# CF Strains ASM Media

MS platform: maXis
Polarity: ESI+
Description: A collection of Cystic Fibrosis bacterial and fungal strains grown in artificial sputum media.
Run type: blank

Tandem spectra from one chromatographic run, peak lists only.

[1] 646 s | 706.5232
128.0325|11.4,
137.1364|11.4,
152.0298|11.6,
183.0690|12.9,
184.0740|100.0,
191.1827|14.1,
240.0945|11.8,
255.1703|11.8,
258.1671|15.6,
264.2617|11.8,
265.2611|12.2,
336.1434|12.7,
438.2744|11.6,
470.3433|14.5,
482.2841|13.7,
520.3701|11.4,
533.3417|14.1,
554.4014|13.1,
594.4059|29.5,
605.5551|12.0,
606.5630|12.0,
706.5243|38.4

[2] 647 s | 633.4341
167.0733|13.8,
168.0333|11.3,
229.1369|11.5,
239.0544|11.3,
264.2721|21.0,
265.1218|10.5,
282.2744|11.1,
385.4612|14.6,
398.9797|13.0,
468.2589|11.3,
482.2865|11.3,
509.1849|11.3,
521.1956|12.3,
521.3160|27.4,
522.3066|11.1,
523.3263|14.6,
579.3658|14.4,
585.4583|12.1,
630.4649|11.5,
631.4006|18.5,
631.4598|19.8,
633.4360|100.0

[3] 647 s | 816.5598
99.0912|12.9,
261.1813|14.0,
264.2688|22.6,
283.1155|14.6,
285.1226|12.9,
293.1714|34.9,
294.2369|12.9,
313.0941|12.5,
316.1584|12.7,
362.1645|19.8,
411.3916|13.0,
477.2575|12.3,
502.4164|12.5,
593.3101|14.4,
602.5894|12.3,
615.5011|12.7,
616.5982|20.2,
617.6098|14.8,
618.6021|15.6,
756.5382|18.6,
757.5465|12.7,
816.5621|100.0

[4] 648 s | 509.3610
133.0883|11.8,
140.9547|10.1,
161.0824|10.6,
179.9036|9.5,
216.9190|8.7,
242.2863|8.9,
248.1633|10.6,
265.2708|12.9,
270.8360|9.9,
274.2621|9.9,
282.9717|11.8,
283.2661|9.1,
285.1092|9.7,
325.8079|13.9,
363.7942|11.0,
379.8152|10.1,
396.4426|9.1,
397.1751|9.7,
397.2393|34.2,
398.2286|11.8,
493.2487|10.3,
509.3593|100.0

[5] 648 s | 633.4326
175.1439|10.1,
202.2130|10.7,
213.0683|9.1,
224.0645|12.3,
235.0965|11.4,
241.0806|10.7,
242.0740|9.4,
260.9592|12.5,
264.2681|9.4,
264.9012|9.3,
265.2702|12.8,
283.1484|9.3,
293.2415|9.3,
299.1635|12.3,
465.2517|11.2,
467.2625|10.3,
521.3147|23.3,
522.3041|15.1,
523.3221|22.4,
574.3849|9.8,
631.4005|26.7,
633.4313|100.0

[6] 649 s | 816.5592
71.8911|13.3,
87.0441|17.8,
155.0121|13.5,
164.1136|14.7,
184.0772|44.5,
207.2072|13.8,
262.2517|14.0,
264.2676|23.9,
282.2928|13.1,
293.1743|35.2,
307.1516|16.7,
314.1341|12.9,
324.1266|13.1,
391.2856|16.2,
552.2679|16.2,
616.6127|14.4,
645.5213|18.7,
710.9805|14.9,
756.5314|26.4,
806.8929|13.5,
814.5344|29.6,
816.5603|100.0

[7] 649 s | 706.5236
68.0520|13.6,
87.0410|13.4,
115.0733|17.3,
184.0743|86.6,
252.2694|14.5,
280.1493|13.8,
290.1419|13.6,
306.1349|13.6,
341.2056|13.4,
356.2238|13.8,
461.3496|13.8,
483.3513|13.4,
588.5443|14.7,
594.4076|38.3,
595.4027|22.4,
596.4067|26.3,
642.9733|14.1,
702.5052|18.9,
703.5024|16.8,
704.5052|17.7,
704.9509|14.1,
706.5236|100.0

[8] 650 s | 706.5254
155.0148|11.6,
184.0742|34.3,
185.0811|15.4,
186.0788|12.4,
197.1153|11.3,
245.1194|12.4,
262.1426|13.3,
273.1963|12.8,
281.1554|11.3,
306.1368|11.3,
332.2149|13.3,
446.3131|11.4,
464.2598|15.2,
482.2762|16.9,
548.4028|12.8,
550.4109|15.4,
589.5245|12.4,
594.4030|40.9,
596.3965|16.1,
605.5641|10.9,
691.6359|13.9,
706.5263|100.0

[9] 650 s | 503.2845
80.9479|12.5,
107.0864|12.5,
128.0751|14.1,
143.1057|12.5,
163.1069|13.0,
189.0857|12.0,
218.1121|10.9,
221.0518|12.0,
232.1375|11.8,
248.0348|11.3,
248.2415|15.7,
291.1929|11.3,
323.2008|10.9,
328.1585|15.1,
389.1814|10.9,
443.1439|12.0,
447.2964|11.6,
457.2859|11.1,
459.1795|15.3,
484.3008|11.8,
500.9868|11.3,
503.2818|100.0

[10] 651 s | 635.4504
177.1121|4.4,
241.0654|4.8,
264.2718|4.7,
284.8203|4.8,
293.1737|4.4,
410.1881|5.7,
411.2040|9.5,
412.2054|4.8,
465.2503|4.4,
466.2517|5.2,
521.0679|4.4,
521.3039|17.1,
521.4037|7.8,
522.3181|7.4,
523.3257|14.8,
524.3239|13.5,
526.3175|4.8,
575.4388|4.5,
581.4056|4.3,
633.4299|41.2,
633.6191|5.1,
635.4493|100.0

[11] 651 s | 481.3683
64.9016|9.1,
90.9715|11.1,
107.9684|9.1,
121.1031|13.4,
123.0457|14.1,
165.0906|10.4,
195.1192|10.9,
198.9307|11.6,
203.1726|12.0,
250.1807|9.5,
255.1255|11.3,
263.1996|52.1,
264.1999|11.6,
283.2624|9.5,
300.1961|11.1,
300.3098|9.8,
313.1794|13.8,
329.1732|12.9,
396.4184|11.3,
447.4223|9.3,
451.3666|9.5,
481.3690|100.0

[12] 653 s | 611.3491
80.0863|8.2,
80.9515|7.7,
82.9471|6.9,
87.0446|8.3,
195.0575|6.3,
213.0801|9.7,
236.2411|6.7,
239.0555|12.8,
263.1947|10.0,
293.2793|8.4,
309.2001|6.7,
313.1789|100.0,
314.1796|18.9,
314.2366|8.0,
327.3300|7.7,
540.4435|7.6,
553.3926|64.6,
554.3928|37.6,
554.4709|7.3,
555.3937|14.7,
573.8902|9.9,
609.3438|13.8

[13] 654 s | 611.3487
80.0472|11.7,
116.9961|9.9,
156.1453|9.4,
221.0417|9.0,
241.0684|10.5,
298.1365|9.2,
309.2087|10.9,
310.3092|9.2,
311.2136|9.2,
311.2966|10.9,
313.1815|100.0,
314.1852|16.4,
315.1871|20.6,
351.1770|8.4,
404.9732|10.4,
551.3576|8.9,
553.3904|78.9,
553.6752|9.7,
554.3896|30.1,
555.3904|9.2,
609.3368|14.1,
611.3449|8.5

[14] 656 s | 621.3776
94.0688|11.6,
105.0007|13.9,
196.9335|13.0,
263.1981|20.7,
264.2676|18.0,
277.7123|12.0,
295.8375|13.9,
313.1799|100.0,
313.6584|12.6,
314.1855|31.1,
315.1852|22.6,
316.1820|13.2,
330.9944|11.6,
413.9669|11.6,
439.3516|12.6,
475.9913|14.3,
553.3920|64.0,
554.3920|21.1,
555.3956|20.5,
619.3636|70.6,
619.4493|19.9,
619.5947|15.1

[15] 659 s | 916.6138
195.1190|10.5,
206.1384|10.3,
299.1187|10.7,
311.1219|9.4,
314.1798|11.5,
378.1893|9.7,
383.2921|12.0,
384.1346|9.7,
389.2631|9.4,
391.2777|11.6,
439.2191|9.4,
491.2498|11.1,
505.3425|8.4,
515.3115|12.4,
553.3876|16.0,
563.3522|10.7,
769.5480|9.2,
839.6240|9.9,
913.6430|13.4,
914.0568|9.7,
914.5983|13.0,
916.6058|100.0

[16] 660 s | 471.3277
109.1031|10.7,
111.0782|10.5,
123.1182|8.1,
135.1135|17.0,
137.1336|10.5,
187.1087|12.0,
208.1982|17.2,
228.2704|9.4,
231.1748|12.2,
233.0616|7.2,
256.2566|12.0,
264.9915|9.8,
311.2899|8.5,
355.8108|7.8,
371.1665|10.5,
413.1783|7.0,
416.2874|11.1,
425.3235|8.3,
454.2251|13.9,
469.3430|10.0,
469.7943|8.5,
471.3274|100.0

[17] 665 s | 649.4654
149.0616|5.5,
167.0702|3.2,
185.0796|2.9,
193.0494|3.4,
211.0559|3.6,
213.0751|8.4,
229.0709|4.7,
264.2713|16.7,
265.2715|5.1,
282.2803|9.2,
379.2267|3.1,
406.2210|4.7,
407.2072|3.5,
423.1996|5.4,
475.3114|5.1,
490.3544|2.9,
535.3298|11.4,
537.3384|17.5,
538.3428|5.7,
589.4462|5.7,
647.4459|39.8,
649.4664|100.0

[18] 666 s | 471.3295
80.9462|15.6,
107.0822|10.4,
110.1128|15.2,
135.1210|12.8,
141.1247|15.4,
187.1202|14.7,
210.1684|11.9,
227.2122|10.4,
240.2300|12.6,
244.1371|11.5,
301.1686|11.7,
313.0788|10.8,
333.2632|11.9,
338.0669|11.7,
354.8116|11.9,
358.3551|10.6,
369.1332|11.3,
425.3169|10.0,
427.4020|15.0,
455.0617|10.6,
469.3243|10.4,
471.3296|100.0

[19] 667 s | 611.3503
80.9104|12.8,
102.0575|12.6,
203.1331|10.2,
222.7901|10.7,
223.8090|13.2,
231.1180|10.2,
237.1771|10.7,
282.2813|16.0,
292.3168|13.0,
310.3165|11.9,
313.1823|100.0,
314.1827|36.2,
315.1875|22.0,
337.2046|10.2,
342.7796|14.3,
350.1686|12.1,
553.3885|51.4,
553.8348|10.4,
554.3902|28.8,
555.4036|25.6,
609.3360|36.7,
609.7051|11.7

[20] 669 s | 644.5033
89.0608|13.7,
167.0693|19.3,
185.0829|21.5,
193.0500|57.0,
195.0657|22.2,
211.0574|23.9,
213.0756|100.0,
214.0778|30.0,
231.0829|14.3,
242.2948|12.7,
262.2560|16.1,
264.2690|46.8,
279.1567|16.6,
280.2654|11.6,
282.2828|12.7,
361.2760|12.3,
392.2805|13.6,
423.1992|27.9,
535.3209|35.6,
536.3181|20.3,
537.3419|17.9,
630.6245|21.7

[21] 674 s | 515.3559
145.1028|12.2,
146.9790|9.2,
207.1043|8.3,
247.2494|8.2,
256.2665|7.8,
281.3085|8.2,
317.2033|9.9,
322.1471|8.0,
353.2549|13.1,
379.7952|8.0,
381.8123|12.9,
391.1953|8.5,
408.7824|7.8,
409.1924|9.6,
419.1930|9.6,
426.7972|8.5,
456.2616|8.5,
457.1452|9.0,
469.3083|8.3,
477.3610|8.9,
513.5184|8.5,
515.3544|100.0

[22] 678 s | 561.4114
121.0468|10.9,
135.0071|13.0,
161.0715|12.8,
242.8362|10.5,
282.2791|11.5,
306.0960|10.7,
310.3044|22.7,
327.3360|21.7,
337.1641|15.5,
338.1682|11.3,
416.3598|10.5,
449.2857|17.5,
487.3264|12.2,
508.4741|10.9,
513.5969|12.0,
515.3126|14.0,
538.8486|15.7,
559.3776|49.9,
559.5182|100.0,
559.5623|13.6,
559.5967|17.5,
561.4094|48.9

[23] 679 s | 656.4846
189.0494|15.8,
195.1019|14.8,
197.0838|14.4,
225.0764|14.4,
227.2111|13.0,
251.1985|26.2,
264.1171|15.5,
265.1303|16.2,
297.1753|14.1,
308.2456|13.2,
320.1157|15.3,
334.2493|13.7,
339.2284|16.7,
388.2431|22.7,
416.2502|13.2,
432.2356|17.6,
435.2395|13.5,
450.9807|15.8,
478.3199|13.2,
544.3593|20.7,
588.5128|19.7,
656.4845|100.0

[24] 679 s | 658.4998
88.0525|10.9,
124.0887|10.7,
208.8914|11.6,
225.0766|25.0,
225.9397|10.9,
226.0771|17.9,
228.1382|10.7,
289.7691|10.9,
299.1115|10.9,
307.0849|10.9,
432.2378|16.3,
435.2608|15.8,
489.3154|14.2,
544.3616|35.2,
545.3638|17.2,
545.8346|11.4,
547.3655|15.6,
549.3394|28.8,
588.5355|14.8,
656.4868|84.7,
656.5800|12.5,
658.5021|100.0

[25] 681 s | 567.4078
96.0770|12.5,
205.1638|13.0,
240.9667|13.8,
252.2709|14.8,
254.2691|11.3,
264.2694|100.0,
265.2447|13.2,
265.2696|16.7,
281.2854|11.5,
282.2761|96.5,
283.2822|21.4,
284.2879|10.9,
299.3089|21.4,
310.3145|73.7,
311.3137|12.8,
312.3121|10.9,
314.1909|11.1,
327.2301|14.6,
327.3390|30.4,
328.3674|11.3,
564.5190|14.6,
565.5706|13.2

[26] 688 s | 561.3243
90.9790|10.5,
111.1161|8.5,
123.1117|9.5,
158.9622|8.2,
163.0103|11.8,
262.2549|8.5,
264.2837|12.1,
282.2808|18.2,
283.2789|8.1,
327.3304|10.1,
341.2203|9.3,
374.1717|8.9,
405.0410|9.7,
459.2854|9.0,
471.5458|8.5,
485.1798|8.5,
515.3125|32.2,
517.3233|8.4,
519.3627|10.3,
559.3786|45.6,
559.5197|26.9,
561.3264|100.0

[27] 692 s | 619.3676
162.0553|34.5,
186.1290|37.6,
262.2509|35.2,
264.2678|74.6,
265.2741|32.1,
280.2965|33.9,
290.9321|31.5,
310.9300|41.2,
391.9692|31.5,
414.9840|38.8,
469.1113|44.8,
474.0107|33.9,
477.9966|43.6,
497.9887|35.2,
524.4412|33.3,
591.3704|30.9,
602.5751|33.9,
610.9236|35.8,
616.5721|34.5,
617.5034|43.6,
617.5861|35.2,
619.3677|100.0

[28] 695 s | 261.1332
101.0800|10.3,
101.9633|9.2,
105.0311|10.7,
130.0627|6.7,
133.0655|7.8,
140.9265|8.4,
146.0616|9.9,
147.0742|27.1,
148.0683|9.2,
158.0568|9.8,
167.0763|10.7,
175.0634|100.0,
175.0892|8.8,
176.0625|12.4,
177.1522|7.5,
183.0934|11.3,
188.0699|14.7,
189.0777|10.7,
202.0950|9.2,
204.0950|8.8,
241.2697|7.6,
259.1552|13.2

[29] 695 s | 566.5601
97.1009|12.5,
151.8462|9.6,
237.2387|11.1,
240.0208|10.4,
242.1752|9.9,
252.2681|16.1,
253.7405|12.8,
264.2691|75.3,
265.2752|23.3,
278.0149|11.0,
278.2003|11.1,
281.2982|19.2,
282.2806|100.0,
283.2827|10.3,
299.3033|22.8,
300.3036|14.7,
309.3250|15.2,
310.3123|68.7,
311.3148|23.3,
311.3458|10.4,
312.3221|12.5,
327.3414|15.1

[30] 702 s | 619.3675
219.1830|27.6,
221.1850|21.3,
224.2346|18.8,
248.9939|18.4,
262.2525|22.1,
264.2757|22.1,
265.9610|28.3,
282.2700|18.4,
287.2782|23.2,
293.0889|27.9,
308.2715|18.8,
340.1166|18.4,
340.3513|19.5,
438.2867|20.2,
438.8779|21.7,
457.9751|21.3,
477.9865|18.8,
478.0169|28.7,
540.0128|47.1,
544.8199|21.0,
617.4535|24.6,
619.3669|100.0

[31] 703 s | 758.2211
147.0632|23.1,
149.0439|22.9,
167.0599|19.3,
184.0742|100.0,
221.0820|24.2,
239.0965|37.5,
281.0505|41.8,
299.0617|44.9,
300.0644|29.6,
341.0249|17.6,
344.9744|18.9,
355.0747|46.7,
356.0682|26.7,
359.0304|37.8,
360.0302|17.6,
361.0331|32.2,
415.0379|29.6,
429.0908|40.2,
430.0841|17.3,
503.1065|26.0,
504.1021|28.4,
758.2227|21.1

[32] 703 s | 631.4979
158.9676|13.0,
284.2707|9.9,
318.1321|10.5,
324.1989|13.9,
334.3345|12.0,
350.9541|11.6,
362.1889|9.5,
409.2093|9.5,
414.3969|9.5,
418.2562|11.4,
474.3138|79.2,
475.3185|16.6,
475.3733|13.9,
476.3114|12.8,
530.3806|100.0,
531.3755|23.2,
580.8980|10.9,
585.5210|12.4,
586.4366|48.6,
587.4455|22.1,
589.4333|14.5,
629.7715|16.8

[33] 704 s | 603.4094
109.0972|11.7,
123.0414|10.4,
137.0576|6.0,
262.0495|10.0,
400.7208|9.5,
462.3545|10.8,
473.3058|6.6,
473.3529|7.0,
474.3076|8.3,
475.3050|7.8,
517.3001|12.9,
520.2839|7.0,
530.3849|26.7,
531.3787|7.2,
532.3735|7.8,
532.5294|7.8,
540.9387|7.0,
559.3221|6.2,
581.8662|6.6,
587.4321|6.6,
601.5298|7.4,
603.4079|100.0

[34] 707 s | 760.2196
184.0728|100.0,
207.0343|21.9,
221.0969|18.2,
239.0932|43.4,
282.0504|18.9,
299.0618|68.7,
300.0651|37.5,
341.0147|18.2,
345.9833|19.7,
355.0682|23.8,
359.0268|35.4,
360.0194|19.1,
361.0292|17.6,
415.0371|21.7,
417.0299|19.7,
429.0924|28.8,
431.0963|22.7,
504.1097|21.2,
581.4240|17.8,
757.5642|47.0,
758.2180|22.5,
758.5637|34.1

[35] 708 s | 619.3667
102.1299|18.4,
139.0800|15.7,
148.9547|26.2,
184.0735|15.5,
216.9980|14.0,
219.1718|15.7,
255.2464|16.3,
264.2292|17.5,
264.2657|16.0,
268.9647|15.2,
283.2637|16.9,
287.2816|16.3,
311.3084|15.2,
340.3549|16.3,
405.9265|17.5,
477.9967|13.7,
490.2820|14.0,
541.0079|15.7,
573.3686|25.7,
617.3833|18.4,
617.5445|15.2,
619.3660|100.0

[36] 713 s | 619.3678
159.0627|11.9,
177.1386|16.1,
188.9190|15.4,
227.2000|16.4,
230.0735|11.9,
231.1240|13.3,
262.2503|15.7,
264.2649|20.0,
314.1944|15.7,
327.1942|12.4,
353.9842|13.3,
393.9737|13.5,
415.9726|13.3,
455.9946|15.7,
478.0132|16.6,
493.9860|12.4,
516.3145|12.8,
539.9937|12.6,
553.3342|12.1,
558.0530|12.1,
617.4722|12.1,
619.3652|100.0

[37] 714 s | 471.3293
158.9703|7.4,
177.0861|11.1,
181.9467|14.8,
198.9256|8.0,
203.0627|14.0,
236.9174|8.4,
238.9503|9.1,
262.9226|7.4,
283.1729|10.7,
286.1040|7.0,
287.1703|7.4,
336.8075|9.3,
353.1141|6.2,
387.2122|9.9,
393.4132|11.7,
411.4245|8.0,
425.3379|10.1,
426.3264|11.5,
434.8276|9.9,
446.3099|6.2,
469.3270|7.8,
471.3314|100.0

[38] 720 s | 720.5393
184.0725|11.7,
193.1610|7.5,
221.1610|7.6,
227.1249|8.0,
242.1096|7.8,
260.1604|7.9,
278.1407|15.4,
278.1710|8.8,
280.1462|7.9,
337.0218|8.0,
359.0962|7.5,
391.2623|10.1,
437.2879|9.7,
476.4972|9.9,
496.2896|13.3,
522.3754|8.0,
576.5059|8.6,
608.4196|16.7,
660.5300|9.8,
712.0415|7.3,
717.4409|9.8,
720.5390|100.0

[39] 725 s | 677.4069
87.0470|15.7,
109.0699|11.6,
133.0833|12.0,
218.9197|11.4,
242.2857|14.1,
260.9494|11.1,
291.2195|13.2,
294.2873|14.8,
315.1000|11.6,
318.9118|11.1,
371.2433|12.7,
492.3693|11.4,
496.1788|11.1,
567.3193|11.6,
607.3843|13.6,
607.4186|12.0,
616.5010|11.4,
617.2664|10.9,
623.4105|11.1,
624.3828|11.6,
640.4954|10.7,
677.4040|100.0

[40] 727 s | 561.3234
90.9769|10.7,
97.0709|11.1,
216.0990|15.0,
243.8689|10.5,
258.1595|12.9,
279.9124|10.7,
286.9809|9.8,
299.1902|9.8,
325.7131|10.2,
327.3367|11.8,
357.1426|11.8,
399.2480|11.5,
404.0085|11.1,
431.1395|10.5,
490.0334|10.5,
513.3807|9.6,
515.3188|17.2,
556.8915|11.1,
559.3779|37.7,
559.4337|14.6,
559.5168|25.3,
561.3215|100.0

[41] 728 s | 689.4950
89.0589|16.2,
95.0855|17.1,
106.9686|14.1,
117.0884|12.8,
190.9126|14.3,
221.0747|11.7,
226.9506|21.6,
239.0504|13.9,
241.2653|12.8,
258.8116|13.0,
259.0707|13.9,
280.1155|16.5,
430.0384|13.9,
432.0937|15.6,
443.4144|12.1,
458.9309|11.7,
538.5781|11.9,
577.3640|33.1,
578.3737|16.5,
621.5448|13.6,
682.6346|11.9,
689.4893|100.0

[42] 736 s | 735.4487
116.0797|11.2,
120.9638|9.3,
169.0417|12.0,
173.1185|10.0,
184.0724|11.6,
202.0515|11.6,
242.2791|9.8,
275.0978|11.2,
297.1652|8.7,
311.3002|11.0,
392.2606|9.4,
413.2588|9.3,
441.2029|10.0,
491.3370|8.7,
521.3568|8.9,
567.3024|10.2,
601.1630|9.1,
641.5615|10.2,
665.7929|8.9,
669.5939|8.9,
696.0162|10.4,
735.4505|100.0

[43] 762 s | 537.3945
81.0586|5.7,
81.0855|5.1,
91.0491|4.9,
107.0857|6.3,
121.1039|9.8,
124.1128|4.5,
150.9406|5.3,
151.1458|5.5,
152.1396|5.1,
264.2671|100.0,
265.2728|24.4,
281.3003|5.5,
282.2791|56.9,
282.3141|4.6,
283.2827|8.3,
299.3047|10.3,
369.2021|4.8,
427.1458|5.1,
445.8209|5.0,
514.6796|5.9,
516.8600|5.1,
537.3957|92.0

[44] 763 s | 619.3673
175.0753|14.9,
185.1506|14.4,
221.1400|12.4,
234.9683|11.5,
236.2345|12.0,
239.1644|12.0,
245.9317|12.9,
262.7925|14.0,
264.2737|21.0,
269.9297|12.9,
336.3319|10.2,
354.9340|11.7,
372.3509|13.1,
422.1687|12.0,
455.9777|13.3,
538.3972|10.2,
540.0078|12.2,
573.3649|11.1,
574.3568|10.6,
604.5968|14.0,
617.4725|17.4,
619.3688|100.0

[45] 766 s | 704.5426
184.0725|38.8,
190.1219|21.5,
235.1343|18.9,
245.1218|19.1,
286.1415|72.5,
291.1207|17.2,
304.1577|30.5,
305.1586|37.5,
322.1652|61.8,
350.1578|79.8,
356.2156|15.2,
368.2500|16.3,
416.2784|18.5,
434.2903|45.5,
434.3363|15.2,
462.2779|100.0,
463.2791|40.8,
464.2953|16.1,
546.4089|16.7,
574.4000|30.9,
592.4099|20.6,
663.4703|20.6

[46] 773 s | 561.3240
125.0269|15.0,
301.1609|9.5,
307.1933|9.7,
328.1940|7.6,
337.9307|13.9,
458.2804|8.8,
458.9743|7.9,
493.1240|7.9,
499.0124|10.4,
502.6782|11.3,
513.3549|8.3,
515.3102|23.6,
515.4062|7.4,
516.3046|7.9,
525.9475|8.3,
531.2353|6.7,
541.8531|9.0,
557.1180|11.3,
557.7046|6.2,
559.3788|31.9,
559.5142|27.0,
561.3235|100.0

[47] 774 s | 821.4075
156.1374|9.9,
157.0557|9.7,
157.1005|10.9,
158.0887|9.4,
158.1292|9.9,
160.0866|15.6,
160.1113|12.3,
215.1712|9.1,
242.2857|8.1,
258.1632|8.1,
303.9859|9.4,
323.0395|8.4,
393.2737|8.6,
403.2825|12.1,
591.5211|9.1,
593.3619|9.9,
685.4359|100.0,
686.4445|37.3,
689.5922|8.1,
703.3155|8.7,
736.0295|9.6,
761.3149|9.1

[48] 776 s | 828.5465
73.0556|11.9,
87.9987|11.2,
96.0693|12.9,
124.0879|20.2,
125.0717|16.3,
133.0860|15.6,
165.1176|13.1,
166.0499|16.1,
166.0985|100.0,
166.1601|16.5,
167.0996|38.9,
167.1273|13.1,
170.1569|14.8,
191.1882|12.6,
630.6224|34.3,
648.6348|19.2,
685.4135|13.4,
701.4222|16.8,
702.4265|18.0,
810.6821|13.1,
811.6956|15.3,
825.5331|12.6

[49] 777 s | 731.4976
184.0751|3.8,
607.3937|3.2,
685.4375|10.7,
686.4389|100.0,
687.4448|74.1,
687.5267|5.5,
688.4482|29.0,
688.5414|3.8,
689.4518|9.6,
728.4667|5.0

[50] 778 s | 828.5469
124.0884|9.4,
145.0481|6.6,
148.0851|8.3,
164.1166|8.3,
165.1161|25.4,
166.0993|100.0,
167.1137|7.4,
167.1379|7.4,
168.1185|8.4,
168.2190|6.8,
200.1216|6.6,
265.2709|6.5,
282.2848|5.9,
591.4932|8.3,
631.6159|11.1,
665.4421|5.9,
685.4298|16.6,
686.4411|9.0,
689.8291|6.1,
701.3789|7.6,
760.4944|6.5,
770.5154|5.9

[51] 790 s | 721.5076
90.9752|7.7,
158.9659|14.3,
184.0741|30.7,
187.1359|7.5,
216.9225|15.3,
311.0025|7.3,
379.9343|8.5,
410.7617|8.2,
450.8550|8.9,
456.9492|8.2,
503.4939|7.7,
542.4938|17.3,
542.5519|9.6,
551.3222|8.5,
577.5068|14.5,
578.5225|10.9,
607.3989|9.1,
663.4463|7.6,
664.4404|12.7,
685.4362|100.0,
685.6044|8.4,
686.4268|10.3

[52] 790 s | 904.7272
99.0771|6.5,
142.8819|6.3,
226.9496|10.8,
240.1061|5.9,
241.1051|6.0,
242.1217|5.9,
242.2839|100.0,
242.9235|6.5,
243.2854|16.7,
247.1615|6.0,
265.2733|6.2,
275.1641|6.3,
281.0015|6.8,
551.3226|9.4,
607.4044|16.1,
607.4773|6.6,
608.3824|5.9,
608.4111|8.0,
609.4099|8.6,
627.5339|6.2,
663.4548|14.7,
664.4543|10.2

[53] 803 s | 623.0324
82.0298|13.0,
99.9994|16.7,
130.9683|13.6,
237.8813|12.2,
250.9136|12.2,
289.9466|16.3,
294.0147|13.0,
332.9503|13.2,
333.9631|13.8,
334.9301|18.0,
373.9563|12.6,
376.0119|14.1,
393.9747|19.4,
413.9865|12.2,
475.8419|13.0,
477.9857|27.7,
478.9778|12.4,
540.0080|93.2,
558.0214|49.2,
565.1655|14.3,
603.2031|12.4,
623.0330|100.0
